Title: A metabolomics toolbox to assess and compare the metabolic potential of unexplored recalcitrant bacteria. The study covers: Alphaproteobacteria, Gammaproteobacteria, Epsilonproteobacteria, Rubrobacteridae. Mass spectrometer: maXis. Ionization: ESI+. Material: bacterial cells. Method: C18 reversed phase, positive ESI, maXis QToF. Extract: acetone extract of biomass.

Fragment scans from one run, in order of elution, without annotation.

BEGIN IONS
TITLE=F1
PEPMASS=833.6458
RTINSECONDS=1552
648.4501 28
831.5904 13
831.6191 11
833.6475 999
END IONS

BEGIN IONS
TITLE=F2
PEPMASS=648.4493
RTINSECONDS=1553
309.2794 16
310.2828 5
648.4492 999
END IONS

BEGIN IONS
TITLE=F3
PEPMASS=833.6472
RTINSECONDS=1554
648.4512 19
648.9531 6
802.0400 6
831.5936 11
833.6479 999
END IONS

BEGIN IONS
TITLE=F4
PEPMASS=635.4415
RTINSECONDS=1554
309.2792 20
633.4455 16
635.4416 999
END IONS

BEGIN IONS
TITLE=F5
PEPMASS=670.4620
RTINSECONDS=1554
309.2787 37
310.2831 9
604.4266 7
635.4420 134
635.9431 134
636.4454 49
636.9457 11
670.4625 999
END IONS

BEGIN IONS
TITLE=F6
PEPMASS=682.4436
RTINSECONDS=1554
648.4496 999
648.9513 772
649.4532 336
649.9548 93
650.4568 26
END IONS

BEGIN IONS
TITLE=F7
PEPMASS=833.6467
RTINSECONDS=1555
648.4509 10
801.5330 14
802.0365 5
802.5383 5
831.5917 6
833.6476 999
END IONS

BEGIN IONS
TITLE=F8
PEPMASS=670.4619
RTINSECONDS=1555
309.2790 25
310.2820 6
635.4417 63
635.9439 49
636.4446 19
636.9468 6
670.4625 999
END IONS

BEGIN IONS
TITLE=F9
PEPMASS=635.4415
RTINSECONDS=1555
283.2633 8
309.2789 14
633.4468 25
635.4420 999
END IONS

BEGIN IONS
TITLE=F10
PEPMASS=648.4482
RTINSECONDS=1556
309.2789 15
648.4493 999
END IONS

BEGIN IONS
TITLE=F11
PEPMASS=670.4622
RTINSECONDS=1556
309.2791 28
310.2827 6
635.4421 18
635.9432 13
636.4456 6
670.4625 999
END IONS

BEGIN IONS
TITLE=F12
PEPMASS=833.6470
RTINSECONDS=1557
801.5322 14
802.0339 10
833.6469 999
END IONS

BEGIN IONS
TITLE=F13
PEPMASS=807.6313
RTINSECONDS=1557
635.4418 13
635.9433 13
670.4615 243
670.9630 186
671.4643 80
671.9678 21
747.5628 17
807.6310 999
END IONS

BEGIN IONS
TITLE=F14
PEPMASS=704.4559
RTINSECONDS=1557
635.4412 44
635.9415 35
636.4439 16
648.4485 28
648.9504 31
649.4528 20
670.4622 999
670.9637 826
671.4649 339
671.9669 105
672.4692 27
END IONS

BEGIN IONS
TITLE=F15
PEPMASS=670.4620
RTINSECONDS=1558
309.2796 29
310.2824 9
635.4405 5
670.4631 999
END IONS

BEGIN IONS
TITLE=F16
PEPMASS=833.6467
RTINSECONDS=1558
801.5334 19
802.0357 16
802.5352 7
833.6466 999
END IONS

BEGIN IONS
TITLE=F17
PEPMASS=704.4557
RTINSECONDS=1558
635.4402 16
635.9443 13
648.4462 13
648.9526 12
670.4623 999
670.9639 754
671.4652 342
671.9663 109
672.4681 25
END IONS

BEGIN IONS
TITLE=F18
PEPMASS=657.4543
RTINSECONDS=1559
283.2638 13
309.2784 35
310.2818 8
655.4576 56
657.4543 999
END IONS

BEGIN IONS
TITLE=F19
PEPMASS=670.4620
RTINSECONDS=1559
309.2795 27
310.2830 8
670.4628 999
END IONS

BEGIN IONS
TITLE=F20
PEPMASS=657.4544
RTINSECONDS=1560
283.2640 10
309.2788 28
310.2821 6
655.4579 42
657.4545 999
END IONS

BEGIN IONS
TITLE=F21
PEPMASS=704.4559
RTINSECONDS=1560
670.4625 999
670.9644 796
671.4657 311
671.9677 105
672.4685 22
END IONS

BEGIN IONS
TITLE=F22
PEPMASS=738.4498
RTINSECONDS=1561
670.4626 999
670.9642 798
671.4662 316
671.9674 102
672.4689 30
678.5869 20
736.6275 25
END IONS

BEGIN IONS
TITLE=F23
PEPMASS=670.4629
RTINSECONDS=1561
309.2796 30
310.2830 10
670.4626 999
END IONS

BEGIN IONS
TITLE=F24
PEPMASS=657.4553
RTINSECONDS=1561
283.2627 11
309.2796 21
310.2831 6
655.4569 35
657.4545 999
END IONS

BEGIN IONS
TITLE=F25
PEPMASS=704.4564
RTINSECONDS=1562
670.4623 999
670.9638 779
671.4658 320
671.9672 100
672.4698 23
END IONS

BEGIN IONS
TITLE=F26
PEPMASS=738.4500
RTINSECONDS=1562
70.0649 11
670.4617 999
670.9632 813
671.4654 328
671.9655 106
672.4689 29
678.5836 27
736.6280 31
END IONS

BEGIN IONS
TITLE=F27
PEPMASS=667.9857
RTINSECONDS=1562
67.0541 26
69.0693 41
81.0699 30
83.0856 34
95.0854 33
109.1008 22
227.1256 22
265.2530 51
271.1512 46
309.2790 999
310.2827 194
315.1779 26
318.2514 23
END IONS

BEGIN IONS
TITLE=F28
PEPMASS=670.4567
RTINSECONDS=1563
309.2789 35
310.2828 10
670.4618 999
END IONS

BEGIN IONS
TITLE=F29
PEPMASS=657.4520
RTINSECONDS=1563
283.2628 16
309.2787 21
310.2827 6
655.4573 19
657.4540 999
END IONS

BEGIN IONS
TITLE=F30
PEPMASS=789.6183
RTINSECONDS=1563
657.4550 33
657.9532 16
670.4619 152
670.9626 115
671.4647 35
671.9662 8
789.6191 999
END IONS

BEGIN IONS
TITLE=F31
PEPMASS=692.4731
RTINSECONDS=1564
309.2780 36
310.2816 10
657.4528 169
657.9541 148
658.4556 64
658.9590 19
692.4745 999
END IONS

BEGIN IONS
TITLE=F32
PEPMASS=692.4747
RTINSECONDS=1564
309.2787 38
310.2824 13
657.4540 104
657.9563 77
658.4583 35
658.9598 13
692.4754 999
END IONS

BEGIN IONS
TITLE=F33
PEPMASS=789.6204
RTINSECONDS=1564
657.4553 14
657.9547 6
670.4614 70
670.9634 51
671.4660 18
789.6204 999
END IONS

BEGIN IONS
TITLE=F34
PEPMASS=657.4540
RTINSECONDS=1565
283.2632 15
309.2787 14
310.2826 6
655.4572 15
657.4542 999
END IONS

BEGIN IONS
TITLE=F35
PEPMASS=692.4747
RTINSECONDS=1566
309.2794 44
310.2827 14
657.4540 16
657.9553 15
658.4574 6
692.4756 999
END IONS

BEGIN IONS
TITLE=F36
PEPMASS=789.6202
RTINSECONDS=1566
657.4541 6
670.4620 16
670.9631 10
671.4662 5
789.6214 999
END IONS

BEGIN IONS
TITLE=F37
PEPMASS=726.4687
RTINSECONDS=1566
657.4561 46
657.9564 37
658.4593 17
670.4626 35
670.9658 38
671.4670 11
692.4759 999
692.9777 785
693.4791 325
693.9802 107
694.4818 30
END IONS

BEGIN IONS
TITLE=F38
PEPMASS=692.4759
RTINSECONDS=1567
309.2791 46
310.2829 14
692.4752 999
END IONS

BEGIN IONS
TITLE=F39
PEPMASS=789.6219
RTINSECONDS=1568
670.4617 5
692.4755 8
789.6199 999
END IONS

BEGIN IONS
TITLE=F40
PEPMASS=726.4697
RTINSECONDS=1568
657.4539 10
657.9541 13
670.4626 15
670.9639 10
692.4755 999
692.9768 829
693.4786 361
693.9808 107
694.4819 29
END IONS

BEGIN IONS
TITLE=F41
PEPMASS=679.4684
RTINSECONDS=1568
283.2629 12
309.2784 32
648.4492 15
648.9478 7
677.4697 84
677.5841 6
679.4677 999
END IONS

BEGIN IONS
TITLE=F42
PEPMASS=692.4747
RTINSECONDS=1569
309.2793 48
310.2826 13
692.4753 999
END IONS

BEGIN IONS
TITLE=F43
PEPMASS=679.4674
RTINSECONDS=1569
70.0646 5
283.2639 16
309.2789 27
310.2802 6
648.4490 8
677.4709 43
677.5806 5
679.4673 999
END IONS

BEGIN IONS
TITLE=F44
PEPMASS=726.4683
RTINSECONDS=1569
692.4747 999
692.9767 780
693.4781 347
693.9795 107
694.4807 29
END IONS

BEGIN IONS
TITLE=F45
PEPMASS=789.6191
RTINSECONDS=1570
692.4758 11
789.6204 999
END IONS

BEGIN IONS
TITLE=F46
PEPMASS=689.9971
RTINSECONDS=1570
67.0540 30
69.0701 40
81.0696 36
83.0854 30
95.0855 41
227.1265 18
247.2431 19
265.2529 33
271.1517 39
287.1461 22
309.2789 999
310.2822 216
311.2859 25
315.1791 25
318.2529 18
655.4363 19
683.4689 18
689.9989 24
END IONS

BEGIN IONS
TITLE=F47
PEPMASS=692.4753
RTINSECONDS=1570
309.2793 52
310.2821 16
692.4740 999
END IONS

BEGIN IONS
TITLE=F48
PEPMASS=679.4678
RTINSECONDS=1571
70.0647 8
283.2630 15
309.2790 27
310.2821 6
677.4705 16
677.5808 5
679.4672 999
END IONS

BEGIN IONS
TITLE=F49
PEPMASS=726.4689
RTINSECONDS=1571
692.4749 999
692.9767 794
693.4786 341
693.9792 120
694.4814 32
END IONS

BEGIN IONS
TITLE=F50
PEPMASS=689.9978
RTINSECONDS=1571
69.0696 42
81.0700 39
83.0854 31
93.0695 25
95.0857 39
97.1013 23
109.1013 22
121.1008 26
135.1173 21
265.2528 36
271.1517 33
309.2786 999
310.2823 226
311.2861 35
595.4168 20
621.4124 24
683.4701 20
689.9963 22
END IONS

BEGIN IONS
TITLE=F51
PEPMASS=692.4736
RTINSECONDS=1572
309.2790 51
310.2823 13
692.4742 999
END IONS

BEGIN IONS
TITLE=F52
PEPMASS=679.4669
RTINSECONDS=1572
283.2631 19
309.2791 21
310.2829 6
677.4707 8
677.5839 6
679.4670 999
END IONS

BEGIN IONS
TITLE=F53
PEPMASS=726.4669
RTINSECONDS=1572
692.4753 999
692.9769 799
693.4788 345
693.9796 114
694.4804 28
END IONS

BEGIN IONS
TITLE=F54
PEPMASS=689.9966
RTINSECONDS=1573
67.0542 24
69.0698 30
81.0700 23
83.0854 35
95.0859 35
97.1007 25
247.2421 17
265.2531 50
271.1518 33
287.1474 23
309.2790 999
310.2822 188
311.2849 22
393.2085 20
621.4091 17
687.4560 20
689.9971 28
END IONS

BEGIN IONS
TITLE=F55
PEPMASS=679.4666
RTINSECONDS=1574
283.2639 21
309.2795 23
310.2827 7
677.4727 7
679.4676 999
END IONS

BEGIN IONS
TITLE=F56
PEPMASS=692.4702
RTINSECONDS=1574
309.2790 43
310.2821 11
692.4750 999
END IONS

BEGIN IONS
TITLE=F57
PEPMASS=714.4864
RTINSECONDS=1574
309.2789 42
310.2823 13
679.4670 391
679.9683 294
680.4704 140
680.9717 42
681.4697 9
714.4874 999
END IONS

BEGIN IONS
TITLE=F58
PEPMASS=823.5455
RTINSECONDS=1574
670.4620 21
692.4721 33
823.5452 999
END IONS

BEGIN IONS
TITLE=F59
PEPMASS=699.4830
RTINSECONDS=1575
309.2787 43
666.4589 90
666.9587 59
699.4832 999
END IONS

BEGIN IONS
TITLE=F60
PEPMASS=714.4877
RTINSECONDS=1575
309.2793 41
310.2820 15
679.4667 133
679.9686 91
680.4705 49
680.9705 13
714.4882 999
END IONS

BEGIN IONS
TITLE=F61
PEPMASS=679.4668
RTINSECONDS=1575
283.2631 19
309.2797 19
310.2818 6
677.4703 9
679.4672 999
END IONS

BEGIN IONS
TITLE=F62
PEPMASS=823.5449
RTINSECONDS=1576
307.2635 16
309.2798 19
692.4783 10
714.9907 11
821.5702 13
823.5455 999
END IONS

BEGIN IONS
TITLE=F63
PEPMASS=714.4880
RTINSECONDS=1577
309.2794 49
310.2825 11
679.4667 21
679.9679 18
680.4698 9
714.4878 999
END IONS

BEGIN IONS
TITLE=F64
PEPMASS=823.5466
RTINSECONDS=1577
307.2625 15
309.2782 23
714.4833 13
714.9849 18
821.5728 12
823.5449 999
END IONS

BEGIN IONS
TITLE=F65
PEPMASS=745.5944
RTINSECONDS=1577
679.4684 70
679.9717 63
691.5982 36
692.4749 92
692.9765 61
693.4756 23
714.4885 999
714.9907 614
715.4921 223
715.9892 32
745.5947 810
END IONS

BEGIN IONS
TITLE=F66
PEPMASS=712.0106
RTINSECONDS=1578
69.0698 33
79.0544 17
81.0694 32
83.0851 31
95.0853 32
97.1020 22
109.1009 18
227.1256 18
247.2416 18
265.2532 16
271.1521 29
309.2789 999
310.2826 201
311.2852 24
679.4676 130
679.9693 70
680.4703 36
712.0099 50
END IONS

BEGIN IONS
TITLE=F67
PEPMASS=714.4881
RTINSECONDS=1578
309.2788 62
310.2825 16
679.4666 6
714.4875 999
END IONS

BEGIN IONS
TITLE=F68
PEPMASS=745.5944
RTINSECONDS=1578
70.0648 16
679.4689 21
679.9692 19
691.5964 24
692.4752 30
692.9755 24
693.4794 14
714.4874 999
714.9894 681
715.4902 202
715.9926 30
745.5942 801
END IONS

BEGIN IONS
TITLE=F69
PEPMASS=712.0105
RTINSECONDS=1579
67.0540 30
69.0695 39
81.0695 33
83.0853 26
95.0858 38
227.1260 16
265.2531 24
271.1511 35
309.2790 999
310.2825 219
311.2841 27
393.2094 20
507.3655 16
595.4157 16
679.4652 45
679.9703 33
712.0094 39
END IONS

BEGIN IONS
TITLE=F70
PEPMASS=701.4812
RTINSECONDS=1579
283.2634 19
309.2786 35
666.4606 9
670.4632 22
670.9634 13
699.4832 73
699.5638 11
701.4807 999
END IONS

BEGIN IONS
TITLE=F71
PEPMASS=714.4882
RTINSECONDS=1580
309.2794 60
310.2832 15
714.4885 999
END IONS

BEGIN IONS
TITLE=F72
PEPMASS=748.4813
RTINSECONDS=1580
70.0652 15
110.0966 25
691.5974 35
692.6002 17
714.4887 999
714.9905 872
715.4917 339
715.9938 130
716.4956 38
745.5938 49
746.5977 277
END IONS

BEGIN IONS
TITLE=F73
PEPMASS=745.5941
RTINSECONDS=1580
691.5980 19
692.4752 13
714.4886 999
714.9904 625
715.4918 205
715.9924 26
745.5951 759
END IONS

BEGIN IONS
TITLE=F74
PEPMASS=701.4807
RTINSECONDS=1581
283.2632 21
309.2793 27
310.2823 8
699.4844 20
699.5616 9
701.4814 999
END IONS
